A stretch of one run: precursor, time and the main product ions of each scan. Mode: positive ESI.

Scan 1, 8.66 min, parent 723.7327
723.7317; 1000 | 88.1137; 400 | 618.6167; 237 | 636.6282; 95 | 370.3548; 66 | 369.3515; 51 | 264.2678; 39 | 600.6091; 18

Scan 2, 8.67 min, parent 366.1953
279.0945; 1000 | 366.1996; 360 | 88.1122; 359 | 201.0450; 135 | 223.1093; 90 | 127.0867; 72 | 306.1140; 50

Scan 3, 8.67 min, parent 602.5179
602.5178; 1000 | 88.1139; 366 | 417.2688; 82

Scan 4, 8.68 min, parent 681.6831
618.6163; 1000 | 636.6279; 401 | 664.4575; 396 | 681.6802; 234 | 264.2665; 203 | 608.3925; 108 | 600.6017; 79 | 496.2590; 72 | 369.3566; 64 | 250.2512; 61 | 588.6072; 54 | 552.3336; 51

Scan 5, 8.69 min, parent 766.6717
766.6714; 1000 | 88.1139; 168 | 308.2956; 136 | 361.2759; 81 | 748.5294; 29 | 581.5461; 29 | 184.0724; 18 | 749.5382; 16 | 708.3757; 16 | 749.4897; 10

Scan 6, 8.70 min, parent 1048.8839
658.6132; 1000 | 1048.8809; 610 | 413.2680; 118

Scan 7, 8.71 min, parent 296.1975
149.0237; 1000 | 279.1599; 388 | 213.1235; 287 | 209.1614; 243 | 212.1059; 216 | 155.0787; 209 | 184.0182; 188 | 279.1832; 174 | 195.1102; 173 | 195.0931; 168 | 236.1382; 148 | 166.0086; 147 | 149.0363; 147 | 240.0842; 143 | 212.1328; 134 | 88.1112; 128 | 254.1456; 128 | 84.0847; 125 | 205.0916; 120 | 125.0756; 116 | 205.0769; 115 | 86.0647; 112

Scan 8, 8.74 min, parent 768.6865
768.6797; 1000 | 88.1134; 138 | 627.5388; 39 | 579.5334; 39 | 495.4051; 36 | 467.3723; 33 | 184.0732; 24 | 310.3076; 20 | 89.1175; 15 | 361.2715; 10 | 709.5133; 6

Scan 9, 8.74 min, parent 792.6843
792.6773; 1000 | 88.1125; 228 | 184.0717; 52 | 387.2787; 38 | 757.6279; 33 | 607.5516; 30 | 775.5547; 29 | 775.7119; 29 | 774.5542; 23 | 733.5055; 23 | 607.5732; 18 | 606.5497; 18 | 308.2953; 17 | 334.3049; 16 | 651.4988; 15 | 634.4706; 15 | 308.3025; 15 | 508.3052; 13 | 729.6478; 12 | 609.5410; 11

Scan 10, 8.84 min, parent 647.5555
647.5547; 1000 | 612.5932; 444 | 360.3567; 47 | 332.3233; 29

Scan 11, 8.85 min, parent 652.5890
634.6393; 1000 | 265.2726; 252 | 264.2692; 197 | 616.6287; 122 | 266.2754; 98

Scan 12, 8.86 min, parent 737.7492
737.7473; 1000 | 88.1137; 575 | 632.6328; 440 | 650.6436; 167 | 264.2694; 80 | 614.6239; 36

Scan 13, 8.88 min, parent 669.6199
669.6158; 1000 | 634.5776; 156 | 369.3459; 121 | 652.5869; 80 | 264.2707; 47 | 656.6595; 44 | 370.3453; 43 | 417.1579; 40 | 369.3601; 35 | 640.5614; 33 | 660.6007; 32 | 645.6136; 27 | 147.1114; 26 | 634.5533; 24 | 340.3043; 24 | 651.6175; 22 | 642.5985; 22 | 432.3489; 20 | 339.2943; 20 | 656.6261; 17 | 633.5767; 16 | 295.2926; 11

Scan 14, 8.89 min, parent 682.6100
385.3448; 1000 | 367.3347; 762 | 664.6553; 305 | 665.4459; 215 | 285.2597; 96 | 283.2364; 91 | 664.5849; 85 | 255.2122; 74 | 665.5842; 73 | 161.1370; 71 | 409.3329; 61 | 159.1138; 58 | 521.4549; 52 | 311.2866; 50 | 619.6285; 47

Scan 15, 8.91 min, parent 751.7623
751.7628; 1000 | 102.1292; 423 | 632.6365; 106 | 634.6359; 71 | 710.3815; 64 | 650.6469; 49 | 88.1144; 30 | 264.2688; 27 | 633.6298; 25 | 652.6511; 22 | 101.1084; 20

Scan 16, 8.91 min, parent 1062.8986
672.6265; 1000 | 1062.8966; 510 | 413.2667; 98 | 1045.8376; 64

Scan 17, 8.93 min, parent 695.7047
580.5370; 1000 | 632.6335; 154 | 650.6396; 62

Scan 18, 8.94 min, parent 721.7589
721.7520; 1000 | 88.1132; 262 | 634.6486; 115 | 580.5360; 54 | 370.3560; 32 | 451.2224; 30 | 369.3551; 24 | 658.6409; 23 | 686.6109; 13 | 676.6510; 12 | 616.6391; 11

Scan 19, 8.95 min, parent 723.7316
88.1137; 1000 | 608.5660; 693 | 663.4539; 572 | 636.6621; 467 | 632.6316; 465 | 370.3592; 378 | 89.1165; 366 | 650.6472; 355 | 706.5129; 353 | 264.2706; 290 | 59.0633; 285 | 369.3557; 275 | 618.6336; 213 | 282.2784; 208 | 705.7161; 176 | 283.2812; 161 | 663.4244; 138 | 706.5989; 126 | 706.6827; 119 | 646.6794; 117 | 74.0993; 111 | 646.6539; 110

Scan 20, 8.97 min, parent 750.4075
709.3789; 1000 | 750.4070; 147

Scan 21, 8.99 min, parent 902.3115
902.3225; 1000 | 88.1137; 284 | 885.7124; 96 | 843.6036; 93 | 605.4809; 82 | 885.6923; 77 | 184.0729; 74 | 866.6036; 58 | 599.5163; 56 | 603.5367; 55 | 605.4594; 53 | 839.6516; 43 | 577.5240; 42 | 842.5312; 36 | 815.7052; 35 | 841.6261; 29 | 825.6152; 28 | 842.5945; 25 | 814.6673; 25 | 600.5061; 24 | 591.5026; 24 | 842.5169; 22

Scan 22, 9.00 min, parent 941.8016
941.7988; 1000 | 184.0732; 127 | 685.5691; 41 | 906.7648; 31 | 881.5892; 15 | 854.7043; 11 | 924.6691; 11 | 883.7225; 9 | 878.7277; 9 | 686.6473; 8 | 821.5536; 7

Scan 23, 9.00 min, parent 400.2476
88.1140; 1000 | 400.2493; 367 | 271.1559; 100 | 383.2207; 48 | 340.1266; 45

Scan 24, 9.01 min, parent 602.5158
602.5163; 1000 | 88.1132; 541 | 600.6100; 34 | 497.0449; 23

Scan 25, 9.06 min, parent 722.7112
722.7145; 1000 | 59.0633; 106 | 607.5721; 50 | 369.3546; 44 | 704.7071; 28 | 646.6473; 27 | 575.4981; 17 | 646.6760; 15 | 705.5070; 12 | 704.6766; 12 | 581.5505; 11 | 264.2686; 10 | 451.2253; 9 | 579.5446; 7 | 452.2203; 6 | 628.6331; 6 | 425.3532; 6 | 720.4277; 6 | 88.1143; 6

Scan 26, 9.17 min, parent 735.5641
735.5678; 1000 | 370.3542; 103 | 369.3514; 86 | 367.2253; 33 | 717.6351; 26 | 672.5766; 22 | 349.2139; 14 | 184.0728; 10 | 88.1127; 9 | 610.2591; 8 | 303.2328; 6

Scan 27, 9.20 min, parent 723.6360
723.6381; 1000 | 59.0629; 107 | 663.6295; 47 | 663.4783; 46 | 663.4455; 42 | 608.5736; 31 | 665.6589; 27 | 370.3499; 22 | 369.3530; 19 | 665.6253; 18 | 681.6536; 15 | 88.1118; 15 | 660.6840; 14 | 582.5624; 14 | 551.3214; 13 | 371.3479; 12 | 706.5385; 11 | 664.6316; 11 | 607.4023; 10 | 495.2483; 9 | 608.5536; 9 | 337.2379; 8

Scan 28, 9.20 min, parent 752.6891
752.6845; 1000 | 88.1131; 224 | 361.2739; 43 | 611.5176; 28 | 392.2927; 23 | 74.0986; 18 | 717.6666; 13 | 367.3243; 12 | 711.3849; 11 | 352.2187; 10

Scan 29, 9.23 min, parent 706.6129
369.3529; 1000 | 367.3376; 877 | 706.6068; 548 | 671.5824; 270 | 303.2297; 55 | 671.5466; 54 | 688.6994; 51

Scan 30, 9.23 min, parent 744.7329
744.7268; 1000 | 88.1129; 335 | 603.5331; 248 | 184.0733; 188 | 527.3362; 133 | 640.6392; 128 | 310.3131; 114 | 629.5371; 97 | 352.2158; 86 | 308.2971; 51 | 655.4473; 49 | 725.5492; 39 | 629.5690; 36 | 339.2780; 35 | 353.3668; 27 | 350.1993; 27 | 411.3033; 20 | 709.6160; 19 | 369.3464; 18 | 86.0992; 18 | 337.2569; 18 | 337.2802; 18

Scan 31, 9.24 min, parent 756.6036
756.6069; 1000 | 696.5833; 328 | 337.2409; 200 | 416.3120; 21 | 397.2923; 16 | 184.0733; 15 | 636.5253; 14

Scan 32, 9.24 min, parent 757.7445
757.7384; 1000 | 697.5881; 223 | 100.1131; 194 | 338.2453; 87 | 337.2419; 86 | 696.5861; 26 | 669.5662; 22 | 398.3029; 17 | 397.2865; 14 | 184.0735; 11 | 83.0850; 11

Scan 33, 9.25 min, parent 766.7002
681.6196; 1000 | 88.1133; 333 | 102.1289; 159 | 749.6191; 67 | 680.6276; 51 | 661.6729; 45 | 704.5987; 45 | 684.6224; 43

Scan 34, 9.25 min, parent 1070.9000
1070.8860; 1000 | 680.6215; 678 | 413.2655; 583

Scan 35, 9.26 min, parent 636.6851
618.6550; 1000 | 268.3000; 681 | 368.3890; 283 | 286.3112; 117

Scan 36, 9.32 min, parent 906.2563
906.2590; 1000 | 429.0883; 179 | 355.0700; 130 | 341.0180; 50 | 281.0507; 42 | 221.0844; 36 | 503.1070; 17 | 295.1036; 14 | 889.2286; 14 | 415.0349; 13 | 207.0326; 11

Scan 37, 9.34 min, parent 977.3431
977.3383; 1000 | 88.1129; 268 | 917.4489; 106 | 912.4955; 77 | 924.5117; 64 | 919.7257; 62 | 915.5865; 62 | 837.6694; 51 | 917.8258; 44 | 775.5645; 32 | 915.6229; 26 | 875.6988; 26 | 767.6234; 24 | 672.5170; 23 | 661.4687; 22 | 917.5094; 22 | 557.1904; 21 | 917.5735; 18 | 789.5770; 16 | 89.1168; 14 | 59.0610; 11

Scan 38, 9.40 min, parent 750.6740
750.6746; 1000 | 88.1138; 248

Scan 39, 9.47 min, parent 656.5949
369.3501; 1000 | 656.5974; 316 | 639.5729; 115 | 439.3773; 88 | 309.0467; 47

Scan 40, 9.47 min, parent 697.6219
697.6274; 1000 | 582.5464; 386 | 59.0633; 90 | 615.5001; 88 | 580.5330; 85 | 433.3838; 53 | 369.3519; 39 | 167.0677; 33 | 370.3657; 29 | 662.6726; 26 | 581.5502; 24 | 433.3603; 21

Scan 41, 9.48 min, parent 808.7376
577.5228; 1000 | 749.5062; 763 | 184.0748; 687 | 750.6384; 568 | 88.1124; 515 | 625.5249; 410 | 757.5818; 387 | 773.6028; 323 | 773.6282; 298 | 521.4608; 221 | 625.4963; 214 | 790.7521; 210 | 749.5395; 208 | 523.4678; 188 | 791.6885; 147 | 264.2756; 109 | 549.4779; 96 | 773.7615; 83 | 748.5154; 82 | 521.4834; 68 | 495.4377; 66 | 146.9802; 63

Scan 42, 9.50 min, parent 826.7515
826.7520; 1000 | 522.5212; 370 | 808.7554; 203 | 540.5322; 97 | 625.5204; 87 | 505.4228; 84 | 546.5201; 79 | 809.6494; 36 | 436.3410; 35 | 544.5075; 33 | 262.2531; 29 | 504.5076; 24 | 264.2665; 20 | 561.4998; 19 | 284.2889; 19 | 531.4433; 19 | 503.4216; 18 | 528.5140; 18 | 184.0710; 17 | 520.5090; 17 | 809.7404; 17 | 569.4434; 16

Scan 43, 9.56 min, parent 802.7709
802.7595; 1000 | 784.7524; 431 | 601.5162; 307 | 522.5239; 273 | 505.4243; 117 | 540.5356; 90 | 503.4154; 73 | 264.2694; 73 | 520.5078; 68 | 502.5005; 58 | 184.0735; 49 | 561.4855; 43 | 785.6631; 33 | 573.4893; 29 | 587.4966; 28 | 504.5140; 27 | 547.4747; 23 | 575.5052; 20 | 284.2938; 19 | 559.4739; 19 | 517.4191; 18 | 545.4567; 18

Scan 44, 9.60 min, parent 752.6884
752.6882; 1000 | 88.1134; 156 | 453.3945; 52 | 507.4372; 47 | 535.4711; 44 | 479.4220; 39 | 735.4970; 36 | 493.4259; 35 | 467.4141; 32 | 361.2740; 31 | 392.2979; 23 | 563.5106; 20 | 577.5129; 17 | 717.6655; 17 | 577.5379; 16 | 521.4423; 15 | 521.4622; 12 | 481.4230; 12 | 537.5059; 9 | 429.4062; 7 | 723.6111; 7 | 453.4210; 7

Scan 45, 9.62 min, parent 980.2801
980.2794; 1000 | 963.7282; 152 | 429.0886; 112 | 503.1081; 93 | 281.0516; 69 | 355.0703; 65 | 341.0181; 38 | 221.0837; 29 | 415.0362; 20 | 963.2505; 18 | 655.4932; 15 | 291.2335; 11 | 295.1051; 11 | 369.1210; 10 | 207.0323; 10 | 147.0658; 8 | 267.0008; 7

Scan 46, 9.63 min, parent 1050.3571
1050.3573; 1000 | 184.0732; 639 | 88.1126; 298 | 822.6954; 135 | 937.5663; 101 | 795.6809; 79 | 795.6611; 74 | 793.6473; 74 | 999.8117; 50 | 983.7745; 49 | 965.7693; 49 | 1015.8233; 33 | 1012.3714; 33 | 937.5233; 32 | 822.6642; 30 | 821.6363; 30

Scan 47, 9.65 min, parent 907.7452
907.7435; 1000 | 822.6643; 151 | 59.0633; 36 | 890.7020; 8 | 847.5844; 8

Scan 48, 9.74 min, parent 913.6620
602.5231; 1000 | 601.5201; 563 | 896.7422; 326 | 614.4875; 47

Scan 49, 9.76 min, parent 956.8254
956.8198; 1000 | 874.7002; 239 | 88.1142; 63 | 898.6988; 26 | 871.6918; 11 | 939.7859; 11

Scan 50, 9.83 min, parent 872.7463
872.7465; 1000 | 855.7082; 201 | 575.4904; 62 | 576.4953; 40 | 599.4831; 38 | 574.4883; 36 | 601.5076; 22 | 573.4818; 21 | 578.5107; 20 | 577.5170; 18 | 577.4977; 18 | 602.5183; 16 | 600.5147; 16 | 579.5200; 14 | 598.4649; 13 | 603.5173; 11 | 600.4854; 10 | 597.4874; 10 | 339.2765; 9 | 571.4669; 8

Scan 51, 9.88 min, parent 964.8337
964.8279; 1000 | 88.1133; 150 | 653.5482; 100 | 947.7666; 27 | 651.5287; 21 | 599.5093; 10 | 623.4892; 9 | 929.7598; 9 | 919.7377; 7 | 961.7322; 6

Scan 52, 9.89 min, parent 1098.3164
1098.3149; 1000 | 59.0655; 38 | 1063.7289; 17 | 59.0619; 6

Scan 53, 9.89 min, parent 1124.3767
1124.3628; 1000 | 88.1125; 263 | 849.7076; 36 | 1089.5983; 30 | 950.7439; 28 | 899.7340; 28 | 866.6866; 27

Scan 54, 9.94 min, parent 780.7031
780.7020; 1000 | 745.6295; 256 | 762.7635; 135 | 521.4581; 112 | 507.4422; 101 | 721.4731; 93 | 493.4267; 87 | 509.4641; 81 | 495.4429; 79 | 481.4232; 78 | 535.4734; 77 | 597.4984; 65 | 551.4960; 65 | 474.3309; 62 | 563.4969; 54 | 597.4685; 44 | 565.5110; 43 | 763.6133; 42 | 184.0755; 33 | 575.4984; 30 | 577.5300; 28 | 549.4771; 27

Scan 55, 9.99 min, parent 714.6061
369.3512; 1000 | 714.6016; 621 | 367.3370; 226 | 385.3460; 149

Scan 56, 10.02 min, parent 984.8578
902.7284; 1000 | 984.8539; 624 | 926.7302; 93 | 88.1122; 45 | 899.7078; 42

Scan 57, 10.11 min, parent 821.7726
548.4771; 1000 | 524.4769; 989 | 576.5085; 912 | 523.4733; 600 | 547.4737; 486 | 575.5051; 378 | 522.4616; 285 | 550.4926; 181 | 521.4569; 173 | 604.5391; 155 | 578.5241; 140 | 549.4893; 80 | 577.5204; 62 | 552.5048; 59 | 603.5330; 53 | 804.7180; 49 | 520.4437; 48

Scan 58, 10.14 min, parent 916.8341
916.8284; 1000 | 88.1137; 388 | 603.5347; 165 | 601.5176; 61 | 605.5501; 28 | 899.7645; 21

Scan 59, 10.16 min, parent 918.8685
607.5538; 1000 | 606.5538; 827 | 88.1132; 720 | 605.5460; 528 | 901.7693; 264 | 638.4265; 201 | 662.4193; 191 | 604.5349; 158 | 89.1165; 146 | 603.5332; 142 | 601.5192; 122 | 614.6066; 105 | 858.7160; 88 | 102.1292; 77 | 602.5034; 74 | 617.5071; 74 | 603.5552; 71 | 573.4938; 59 | 637.4305; 55 | 616.4958; 54 | 615.4869; 54 | 637.6321; 52

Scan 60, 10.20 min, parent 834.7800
537.4873; 1000 | 575.5042; 948 | 561.4884; 931 | 535.4722; 448 | 563.5041; 324 | 549.4883; 226 | 589.5181; 174 | 547.4736; 69 | 817.7282; 55 | 577.5206; 48

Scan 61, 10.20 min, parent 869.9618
852.8375; 1000 | 782.5510; 958 | 575.5020; 616 | 265.2698; 458 | 588.6018; 415 | 587.5931; 415 | 855.7313; 334 | 855.7520; 167 | 184.0755; 116

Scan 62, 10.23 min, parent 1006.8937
102.1285; 1000 | 905.7420; 45 | 88.1147; 44

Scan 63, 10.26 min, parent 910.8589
589.5190; 1000 | 892.8466; 482 | 893.7586; 289 | 623.5036; 271 | 613.5199; 243 | 612.6041; 111 | 287.2377; 91 | 611.5031; 74 | 630.6181; 69 | 262.2527; 66 | 625.5206; 60 | 269.2263; 55 | 327.2890; 54 | 591.5358; 50 | 203.1796; 49 | 337.2741; 47

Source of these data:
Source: Homo sapiens
Material: plasma
Treatment: peak exercise
Clinical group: scleroderma, high risk, normal pulmonary pressures
Method: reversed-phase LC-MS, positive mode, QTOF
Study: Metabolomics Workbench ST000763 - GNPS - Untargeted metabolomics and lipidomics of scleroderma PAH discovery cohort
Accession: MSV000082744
